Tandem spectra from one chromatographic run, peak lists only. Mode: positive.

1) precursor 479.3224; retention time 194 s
Short (0-10%) at m/z 88.0784; 88.1132; 89.0829; 89.1160; 309.2072; 323.2190; 323.2380; 329.1555; 383.2403; 396.2075; 396.2299; 419.2203; 419.2484; 437.2444; 443.3178; 451.2234; 461.1820; 477.8089.
Medium (10-50%) at m/z 59.0628.
Tall (50-100%) at m/z 479.3239.

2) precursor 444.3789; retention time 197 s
Short (0-10%) at m/z 100.1132; 175.9139; 310.2113; 315.1830; 323.2388; 324.2305; 361.1992; 381.3648; 384.2408; 384.2643; 385.2021; 399.2541; 409.3686; 427.2957; 427.3133; 427.3575.
Medium (10-50%) at m/z 59.0629.
Tall (50-100%) at m/z 444.3787.

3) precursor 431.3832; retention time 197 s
Short (0-10%) at m/z 59.0591; 161.0376.
Medium (10-50%) at m/z 121.0995; 244.1907; 244.2447.
Tall (50-100%) at m/z 349.2446; 413.3470; 431.3855.

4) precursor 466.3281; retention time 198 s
Short (0-10%) at m/z 88.1120; 100.1138; 100.1197; 169.0270; 223.0588; 223.8985; 241.9418; 263.0103; 323.2164; 343.0116; 365.2228; 367.2026; 405.9936; 421.2713; 425.1111; 425.3330; 449.1184.
Medium (10-50%) at m/z 406.2322; 449.1358.
Tall (50-100%) at m/z 466.3260.

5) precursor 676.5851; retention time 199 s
Short (0-10%) at m/z 184.0716; 557.1740; 577.4843; 616.4101; 616.4351.
Medium (10-50%) at m/z 100.1131.
Tall (50-100%) at m/z 616.1789; 676.5845.

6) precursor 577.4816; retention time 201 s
Short (0-10%) at m/z 100.1139; 119.0836; 125.0972; 133.0605; 264.1286; 265.2202; 293.2425; 391.3544; 398.2094; 405.3719; 413.2762; 419.3882; 442.3601; 460.3644; 460.3856; 477.3981; 478.1844; 478.2039; 505.4537; 517.3493; 523.4450; 541.4553; 560.3123; 560.3440.
Medium (10-50%) at m/z 478.3891; 532.2757; 559.4714.
Tall (50-100%) at m/z 577.4764.

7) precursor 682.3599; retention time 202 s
Short (0-10%) at m/z 353.1863; 525.2131; 581.2788; 622.1776; 622.1942; 665.3412.
Medium (10-50%) at m/z 637.3369.
Tall (50-100%) at m/z 682.3666.

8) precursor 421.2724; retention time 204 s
Short (0-10%) at m/z 112.9962; 169.0312; 198.9581; 285.9828; 300.9861; 338.9699; 403.3590.
Medium (10-50%) at m/z 256.9974; 385.3392; 404.3459.
Tall (50-100%) at m/z 386.3332.

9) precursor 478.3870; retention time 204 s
Medium (10-50%) at m/z 88.0771.
Tall (50-100%) at m/z 88.1135; 478.3834.

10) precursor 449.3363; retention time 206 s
Short (0-10%) at m/z 326.9266; 366.1830.
Tall (50-100%) at m/z 59.0642; 449.3341.

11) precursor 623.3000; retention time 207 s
Medium (10-50%) at m/z 563.1766; 563.2151.
Tall (50-100%) at m/z 59.0615.

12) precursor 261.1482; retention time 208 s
Short (0-10%) at m/z 71.9498; 200.9976; 244.1464.
Medium (10-50%) at m/z 54.9900; 99.9804; 140.0011; 141.0058; 158.9958; 159.0345; 160.0012; 160.0365; 201.0651; 201.0786; 220.0952.
Tall (50-100%) at m/z 98.9757.

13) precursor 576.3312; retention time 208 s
Short (0-10%) at m/z 100.1146; 133.0661; 263.1317; 307.1265; 541.4736; 558.4681; 559.3741.
Medium (10-50%) at m/z 119.0865; 397.1971.
Tall (50-100%) at m/z 531.2679; 576.3326.

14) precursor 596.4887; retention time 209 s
Short (0-10%) at m/z 281.2432; 293.2453; 515.4716; 578.4890.
Medium (10-50%) at m/z 100.1120; 525.4677; 579.4976.
Tall (50-100%) at m/z 543.4771; 561.4876; 596.4911.

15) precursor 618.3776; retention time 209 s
Short (0-10%) at m/z 88.0768; 119.0870; 133.0652; 397.2037; 558.1363; 559.1416; 559.1721; 572.1951; 601.3475; 616.4083.
Medium (10-50%) at m/z 88.1137; 531.2783.
Tall (50-100%) at m/z 618.3737.

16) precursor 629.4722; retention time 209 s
Short (0-10%) at m/z 99.0948; 100.1062; 435.3823; 507.3374; 546.2876; 567.3622; 569.2834; 597.4549.
Medium (10-50%) at m/z 59.0642; 436.3837; 569.3592; 569.3831.
Tall (50-100%) at m/z 629.4639.

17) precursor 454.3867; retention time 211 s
Short (0-10%) at m/z 100.1138; 301.1445; 383.3333; 401.3364; 419.3821; 437.3535; 437.3907.
Medium (10-50%) at m/z 419.3560.
Tall (50-100%) at m/z 413.2648.

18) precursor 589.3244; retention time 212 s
Short (0-10%) at m/z 100.1142; 199.1392; 383.3242; 428.3081; 468.9272; 469.1794; 558.2348.
Medium (10-50%) at m/z 59.0621.
Tall (50-100%) at m/z 589.3287.

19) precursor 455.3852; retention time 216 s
Short (0-10%) at m/z 88.1099; 121.1009; 397.2596; 420.3755.
Medium (10-50%) at m/z 59.0624; 413.2636.
Tall (50-100%) at m/z 414.2654.

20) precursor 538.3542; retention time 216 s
Medium (10-50%) at m/z 104.1065; 119.0882; 177.0927; 184.0671; 189.1638; 235.1711; 253.1818; 281.0479; 387.2404; 387.2558.
Tall (50-100%) at m/z 503.4430.

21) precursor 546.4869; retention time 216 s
Short (0-10%) at m/z 83.0868; 127.1130; 185.1117; 384.0373; 428.3566; 512.3361; 512.3588.
Medium (10-50%) at m/z 327.2516; 497.3414; 529.3594; 546.4942.
Tall (50-100%) at m/z 100.1131; 385.2555.

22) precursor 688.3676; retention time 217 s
Short (0-10%) at m/z 203.0898; 271.1335; 411.1907; 413.2075; 465.1696; 483.1945; 503.3131; 511.2458; 625.4771; 653.4464; 671.3011.
Medium (10-50%) at m/z 105.0711; 285.1713; 395.2003; 431.2301; 549.2681; 551.2573; 551.2813.
Tall (50-100%) at m/z 671.3420; 688.3713.

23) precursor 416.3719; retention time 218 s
Short (0-10%) at m/z 74.0968; 88.0769; 100.1091; 101.1001; 156.1418; 174.1448; 175.0135; 184.0807; 247.2133; 299.1722; 356.2132; 374.1971; 381.2632; 381.3170; 381.3418; 398.3519; 399.2023.
Medium (10-50%) at m/z 119.0846; 247.2012; 296.1992; 399.3292.
Tall (50-100%) at m/z 88.1124; 399.2498; 416.3682.

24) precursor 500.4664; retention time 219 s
Short (0-10%) at m/z 83.0854; 102.1314; 399.1924; 401.2553; 440.2520; 440.3675; 447.4195; 465.2877; 483.3506.
Tall (50-100%) at m/z 100.1131.

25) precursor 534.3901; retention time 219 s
Short (0-10%) at m/z 80.9480; 100.1070; 100.1140; 143.1527; 144.1585; 148.0184; 219.1812; 397.0395; 409.1005; 418.2304; 420.2027; 427.1110; 439.1200; 439.1422; 474.2692; 517.2787.
Medium (10-50%) at m/z 88.0768; 88.1131; 419.1656.
Tall (50-100%) at m/z 534.3846.

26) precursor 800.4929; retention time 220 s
Short (0-10%) at m/z 59.0607; 184.0710; 433.2026; 701.5289; 715.3929; 738.3483; 740.4025; 769.3981; 782.5234; 783.4302.
Tall (50-100%) at m/z 800.4954.

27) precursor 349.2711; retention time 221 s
Short (0-10%) at m/z 59.0625; 88.1108; 98.9845; 114.0631; 121.0023; 147.0557; 254.9047; 331.9427.
Tall (50-100%) at m/z 349.2701.

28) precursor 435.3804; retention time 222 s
Short (0-10%) at m/z 84.0786; 88.1152.
Medium (10-50%) at m/z 352.1635; 352.1936; 418.1591.
Tall (50-100%) at m/z 435.3740.

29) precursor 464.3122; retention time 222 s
Short (0-10%) at m/z 100.1161; 181.0237; 341.0045; 423.3155.
Medium (10-50%) at m/z 74.0986.
Tall (50-100%) at m/z 447.2807.

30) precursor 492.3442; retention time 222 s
Short (0-10%) at m/z 87.0638; 102.1379; 391.2767; 419.2236.
Medium (10-50%) at m/z 100.1142; 102.1263; 251.0508; 307.1060; 363.1720.
Tall (50-100%) at m/z 475.2830; 492.3411.

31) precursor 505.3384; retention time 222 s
Short (0-10%) at m/z 115.0851; 133.0625; 159.1178.
Medium (10-50%) at m/z 59.0644.
Tall (50-100%) at m/z 505.3397.

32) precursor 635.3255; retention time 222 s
Short (0-10%) at m/z 163.1131; 215.1491; 219.1727; 223.0500; 271.2025; 279.1093; 361.0762; 361.0961; 411.0724; 417.1581; 467.1321; 467.1557; 500.1602; 519.0832; 519.1096; 594.1503; 633.3049.
Medium (10-50%) at m/z 523.1999; 579.2573.
Tall (50-100%) at m/z 635.3253.

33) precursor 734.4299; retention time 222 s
Short (0-10%) at m/z 100.1124; 219.1734; 579.2636; 635.3513; 674.2000; 674.2259; 674.2469.
Medium (10-50%) at m/z 616.1790; 635.3253.
Tall (50-100%) at m/z 734.4273.

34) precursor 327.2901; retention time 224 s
Short (0-10%) at m/z 83.0830; 155.0837; 215.0424; 227.0775; 229.0972; 233.0276; 309.2681; 310.1635.
Medium (10-50%) at m/z 77.0417; 80.9755; 100.1146; 152.0596; 153.0702; 168.0538; 215.0243; 228.0923; 233.0397; 251.0449.
Tall (50-100%) at m/z 98.9843; 174.9894; 251.0006.

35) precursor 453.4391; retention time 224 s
Short (0-10%) at m/z 83.0891; 84.0771; 88.0790; 88.1123; 88.1194; 133.1075; 191.1738; 236.2088; 239.1507; 240.1470; 269.1167; 287.1651; 343.2237; 354.3137; 393.2617; 411.2715; 418.3256; 418.3617.
Medium (10-50%) at m/z 59.0624; 100.1149; 436.3658.
Tall (50-100%) at m/z 453.4369.

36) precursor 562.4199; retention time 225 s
Short (0-10%) at m/z 86.1013; 88.1142; 100.1136; 104.1035; 135.1188; 166.0628; 181.0249; 184.0726; 223.0461; 345.2886; 369.3258; 377.0948; 415.2870; 433.1379; 433.1599; 463.3624; 545.2609; 545.2913.
Tall (50-100%) at m/z 562.4158.

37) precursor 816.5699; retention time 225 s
Short (0-10%) at m/z 676.4379; 716.4802; 780.5338; 798.4506.
Medium (10-50%) at m/z 184.0722; 798.5538.
Tall (50-100%) at m/z 816.5655.

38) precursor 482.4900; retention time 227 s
Short (0-10%) at m/z 101.1028; 283.0648; 315.2752; 322.1413.
Medium (10-50%) at m/z 88.0785; 89.0609; 100.1117; 123.1196; 133.0870; 177.1142; 297.1571; 383.3292; 395.2524; 399.2350; 405.3639; 429.4112; 440.2493; 441.3258; 447.3740; 447.3936; 447.4132; 464.3839; 465.2225; 465.4256.
Tall (50-100%) at m/z 88.1138; 283.1754; 328.2927; 465.3790.

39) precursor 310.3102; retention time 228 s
Short (0-10%) at m/z 100.1120; 101.0588; 125.1096; 155.0738; 166.1251; 168.1038; 179.0692; 181.0939; 183.1835; 209.0872; 225.1930; 227.1400; 227.1559; 237.1074; 251.1320; 268.1194; 268.1556; 282.2150; 292.1913.
Medium (10-50%) at m/z 293.1759.
Tall (50-100%) at m/z 310.3102.

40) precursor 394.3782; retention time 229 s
Short (0-10%) at m/z 85.0357; 88.0767; 89.0650; 100.1122; 133.0869; 294.1657; 295.0815; 311.1321; 352.1753; 366.1682; 377.3143; 377.3282.
Medium (10-50%) at m/z 149.0268; 150.0244; 151.0289; 195.1240; 311.1794; 352.2111.
Tall (50-100%) at m/z 59.0631; 394.3786.

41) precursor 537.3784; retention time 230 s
Short (0-10%) at m/z 281.0508.
Medium (10-50%) at m/z 59.0628; 69.0357; 81.0387; 147.0711; 239.2355; 385.2826; 537.3732.
Tall (50-100%) at m/z 385.2931; 403.2796; 403.3013; 537.3830.

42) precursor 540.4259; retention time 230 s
Short (0-10%) at m/z 100.1160; 102.1279; 133.0853; 150.1068; 165.0816; 191.1022; 207.1701; 327.2050; 421.3778; 477.3961; 505.4050; 523.4034.
Tall (50-100%) at m/z 540.4285.

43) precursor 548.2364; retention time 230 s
Short (0-10%) at m/z 117.0381; 175.0609; 175.0773; 191.0581; 355.0736; 531.2202.
Medium (10-50%) at m/z 159.0854; 266.9926; 291.1400; 355.0594; 531.2836; 531.4371.
Tall (50-100%) at m/z 217.1230; 548.2393.

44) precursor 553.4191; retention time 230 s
Short (0-10%) at m/z 88.1099.
Medium (10-50%) at m/z 59.0641.
Tall (50-100%) at m/z 553.4219.

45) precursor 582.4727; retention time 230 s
Short (0-10%) at m/z 159.0767.
Medium (10-50%) at m/z 120.0964; 564.4873.
Tall (50-100%) at m/z 88.1124; 565.3735.

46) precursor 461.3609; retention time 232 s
Short (0-10%) at m/z 59.0650; 119.0882; 120.0882; 234.9845; 279.1976; 293.2072; 307.1875; 321.1978; 323.2323; 329.1717; 340.9770; 357.0016; 362.1711; 377.2292; 377.2744; 378.2318; 401.0276; 401.1747; 401.2322; 401.3295; 416.2137; 417.3279; 417.3500; 443.3115; 443.3402.
Medium (10-50%) at m/z 153.0568; 419.3477.
Tall (50-100%) at m/z 461.3615.

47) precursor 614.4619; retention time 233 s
Short (0-10%) at m/z 100.1117; 103.0407; 133.0648; 281.2495; 299.2538; 317.2722; 415.2301; 429.2199; 429.2362; 459.0042; 489.0582; 496.1556; 515.3317; 552.3004; 554.2918; 555.1672; 569.3306; 569.3748; 579.3699; 579.4587; 579.4979; 597.3658; 597.4081; 597.4464; 597.4773; 597.5170.
Medium (10-50%) at m/z 177.0894.
Tall (50-100%) at m/z 614.4553.

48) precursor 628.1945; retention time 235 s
Short (0-10%) at m/z 207.0312; 241.0753; 389.1085; 593.1528; 611.1624.
Medium (10-50%) at m/z 223.0633; 266.9979; 281.0503; 297.0795; 341.0163; 429.0884; 445.1163.
Tall (50-100%) at m/z 355.0685; 371.0996; 628.1935.

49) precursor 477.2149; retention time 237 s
Short (0-10%) at m/z 183.0498; 310.9367; 361.0949; 417.1688.
Medium (10-50%) at m/z 117.0088; 165.0281; 183.0410; 312.9234; 417.1507; 435.1819.
Tall (50-100%) at m/z 228.9978; 435.1628; 477.2143.

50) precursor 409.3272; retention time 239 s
Short (0-10%) at m/z 71.0872; 168.0342; 262.1525; 279.1566; 280.1633; 367.1861; 391.2950; 391.3955.
Medium (10-50%) at m/z 150.0263; 167.0345; 392.2849.
Tall (50-100%) at m/z 149.0224; 409.3257.

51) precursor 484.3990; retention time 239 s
Short (0-10%) at m/z 100.1134; 175.0084; 231.0732; 424.2672; 449.3934.
Medium (10-50%) at m/z 323.2279; 355.2026; 424.2978; 443.3416.
Tall (50-100%) at m/z 411.2609; 484.4020.

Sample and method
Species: Homo sapiens
Run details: method: reversed-phase LC-MS, positive mode, QTOF; treatment: peak exercise; clinical group: scleroderma, low risk of PAH; material: plasma
Title: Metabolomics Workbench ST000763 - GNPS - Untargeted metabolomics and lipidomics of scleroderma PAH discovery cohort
